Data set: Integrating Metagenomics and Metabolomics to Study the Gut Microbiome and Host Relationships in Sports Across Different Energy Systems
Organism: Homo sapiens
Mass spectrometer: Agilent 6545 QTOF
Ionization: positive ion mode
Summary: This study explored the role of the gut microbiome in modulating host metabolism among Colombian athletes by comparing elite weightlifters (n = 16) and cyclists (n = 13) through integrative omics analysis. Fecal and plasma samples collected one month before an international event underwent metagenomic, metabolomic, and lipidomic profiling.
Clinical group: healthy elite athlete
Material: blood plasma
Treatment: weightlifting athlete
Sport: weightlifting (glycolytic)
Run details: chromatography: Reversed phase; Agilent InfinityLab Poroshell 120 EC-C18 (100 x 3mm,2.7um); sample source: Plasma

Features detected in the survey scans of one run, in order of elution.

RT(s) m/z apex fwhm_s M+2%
536 1083.562 1.5e3 10 -
536 436.317 1.3e3 8 -
537 289.326 6.7e3 6 -
537 332.316 2.9e3 4 -
537 209.154 2.0e3 4 -
537 1066.676 1.3e3 11 -
538 1066.929 3.4e3 12 -
538 288.253 3.0e3 4 -
538 263.081 2.0e3 3 -
539 1066.807 2.1e3 10 -
539 1067.430 1.3e3 12 -
540 272.258 3.0e3 3 -
540 91.955 1.3e3 5 -
541 121.040 1.5e3 9 -
543 214.253 4.5e3 6 -
543 106.992 2.3e3 5 -
543 346.009 1.3e3 39 -
544 209.060 7.7e3 5 -
544 412.307 2.4e3 3 -
544 122.054 1.7e3 54 -
546 597.364 1.4e3 5 -
547 414.301 5.3e3 4 -
547 432.311 2.8e3 4 -
549 616.176 2.4e3 4 -
550 356.280 4.0e3 6 -
550 268.264 1.7e3 8 -
551 106.087 5.2e3 4 -
551 286.275 3.5e3 8 -
551 332.297 2.3e3 4 -
551 212.237 1.3e3 6 -
552 388.307 2.9e3 7 -
552 70.942 2.1e3 37 -
552 102.092 1.3e3 38 -
553 251.128 3.5e3 6 -
553 1087.200 1.5e3 7 -
554 262.254 7.5e3 5 -
554 378.241 4.0e3 4 -
554 153.055 2.7e3 5 -
555 214.253 2.6e3 5 -
556 286.144 7.3e3 4 -
556 237.113 4.7e3 4 -
556 255.123 4.6e3 5 -
556 194.118 4.2e3 122 -
556 311.186 2.8e3 4 -
556 333.168 2.5e3 4 -
558 304.286 5.4e3 4 -
558 348.990 1.3e3 5 -
559 540.366 4.0e3 6 -
559 316.285 1.5e3 4 -
560 89.940 1.9e3 12 -
562 458.348 7.6e3 4 -
562 316.250 6.4e3 4 -
563 368.280 4.8e3 5 -
563 1088.132 1.8e3 9 -
564 286.144 2.7e3 5 -
564 1080.254 2.3e3 8 -
564 1080.002 1.3e3 12 -
564 80.940 1.3e3 10 -
565 1023.416 8.9e3 9 -
565 1023.123 7.6e3 6 -
565 1023.651 3.6e3 8 -
565 437.194 3.6e3 6 -
565 966.333 3.2e3 5 -
565 966.732 3.2e3 8 -
565 959.282 3.2e3 6 -
565 1088.443 3.1e3 7 -
565 119.086 2.8e3 5 -
565 1086.055 2.3e3 5 -
565 1080.624 2.2e3 9 -
565 1016.886 1.7e3 10 -
565 1088.887 1.6e3 7 -
565 1026.474 1.3e3 7 -
566 1023.298 9.0e3 8 -
566 1087.003 9.0e3 7 -
566 1023.534 7.3e3 6 -
566 1023.180 7.3e3 5 -
566 1086.941 7.1e3 10 -
566 1023.476 6.4e3 7 -
566 1078.939 6.0e3 10 -
566 1023.241 5.6e3 8 -
566 1015.589 4.8e3 9 -
566 415.212 4.1e3 5 -
566 1016.058 3.6e3 9 -
566 1086.874 3.4e3 7 -
566 966.450 3.3e3 9 -
566 1087.694 3.1e3 8 -
566 1023.709 3.0e3 9 -
566 1090.691 3.0e3 6 -
566 1087.755 2.8e3 9 -
566 1078.815 2.7e3 7 -
566 1026.530 2.4e3 7 -
566 1080.814 2.4e3 10 -
566 702.342 2.2e3 7 -
566 1090.374 2.2e3 6 -
566 1088.501 2.1e3 14 -
566 966.781 2.1e3 11 -
566 1079.704 2.1e3 8 -
566 1090.441 2.0e3 7 -
566 1023.828 2.0e3 6 -
566 1090.624 2.0e3 7 -
566 1024.465 1.9e3 9 -
566 1026.580 1.7e3 10 -
566 1080.447 1.7e3 15 -
566 915.636 1.7e3 8 -
566 959.169 1.6e3 8 -
566 1089.433 1.6e3 8 -
566 1086.177 1.5e3 25 -
566 1087.962 1.5e3 5 -
566 1083.870 1.4e3 8 -
566 959.713 1.4e3 5 -
567 1015.765 8.9e3 8 -
567 268.264 8.6e3 5 -
567 1023.359 8.6e3 8 -
567 1015.710 7.5e3 9 -
567 1015.826 7.1e3 7 -
567 1015.940 6.5e3 8 -
567 1071.184 6.3e3 7 -
567 1023.587 4.6e3 7 -
567 1016.001 4.5e3 9 -
567 1087.630 4.3e3 8 -
567 416.214 3.7e3 8 -
567 966.505 3.4e3 12 -
567 959.391 3.4e3 8 -
567 1016.118 3.3e3 7 -
567 966.564 3.3e3 10 -
567 1023.068 3.1e3 11 -
567 1015.466 3.0e3 11 -
567 1023.007 2.7e3 10 -
567 288.156 2.5e3 6 -
567 1023.769 2.3e3 11 -
567 1090.497 2.2e3 9 -
567 1079.752 2.2e3 9 -
567 1090.807 2.2e3 8 -
567 966.281 2.0e3 6 -
567 1016.179 1.9e3 10 -
567 1016.243 1.9e3 8 -
567 1082.560 1.8e3 7 -
567 1086.807 1.8e3 12 -
567 1082.370 1.6e3 12 -
567 1086.432 1.5e3 9 -
567 1019.295 1.4e3 9 -
567 1091.870 1.3e3 7 -
567 1008.001 1.3e3 11 -
567 1086.746 1.3e3 5 -
568 1015.648 7.0e3 9 -
568 1015.884 6.3e3 9 -
568 1071.307 4.2e3 8 -
568 1079.617 4.1e3 9 -
568 1015.528 3.9e3 8 -
568 1071.057 3.4e3 10 -
568 1008.233 3.4e3 7 -
568 959.334 3.1e3 8 -
568 1008.172 3.0e3 8 -
568 1079.685 2.9e3 6 -
568 1070.933 2.6e3 9 -
568 1070.995 2.5e3 8 -
568 1082.618 2.0e3 11 -
568 1080.504 1.8e3 13 -
568 1080.676 1.8e3 11 -
568 1087.782 1.7e3 11 -
568 1070.870 1.6e3 5 -
568 966.938 1.5e3 10 -
568 1019.119 1.5e3 11 -
568 1082.435 1.4e3 6 -
568 1087.842 1.3e3 8 -
569 959.457 3.8e3 5 -
569 1072.808 3.2e3 5 -
569 1072.869 2.1e3 8 -
569 909.000 2.0e3 10 -
569 1072.938 1.9e3 11 -
569 1008.292 1.9e3 18 -
569 1088.939 1.8e3 9 -
569 1064.869 1.7e3 5 -
569 1082.676 1.7e3 8 -
569 1089.371 1.4e3 8 -
569 1009.875 1.4e3 9 -
569 433.332 1.3e3 8 -
569 1082.811 1.3e3 13 -
570 1071.121 4.0e3 7 -
570 1071.248 3.3e3 9 -
570 1080.740 2.2e3 9 -
570 1080.430 2.0e3 4 -
570 1073.004 1.7e3 7 -
570 1008.485 1.5e3 5 -
570 277.254 1.5e3 21 -
570 1009.702 1.4e3 12 -
570 1008.530 1.3e3 9 -
571 966.604 2.4e3 3 -
571 959.611 2.2e3 9 -
571 1008.118 1.9e3 10 -
571 1064.996 1.6e3 7 -
571 1073.064 1.5e3 10 -
571 1082.874 1.5e3 7 -
572 214.254 3.2e3 4 -
572 1072.747 2.0e3 9 -
573 235.133 1.9e3 7 -
573 1009.763 1.4e3 9 -
575 316.285 3.8e3 5 -
575 112.100 1.3e3 12 -
576 316.321 2.0e3 5 -
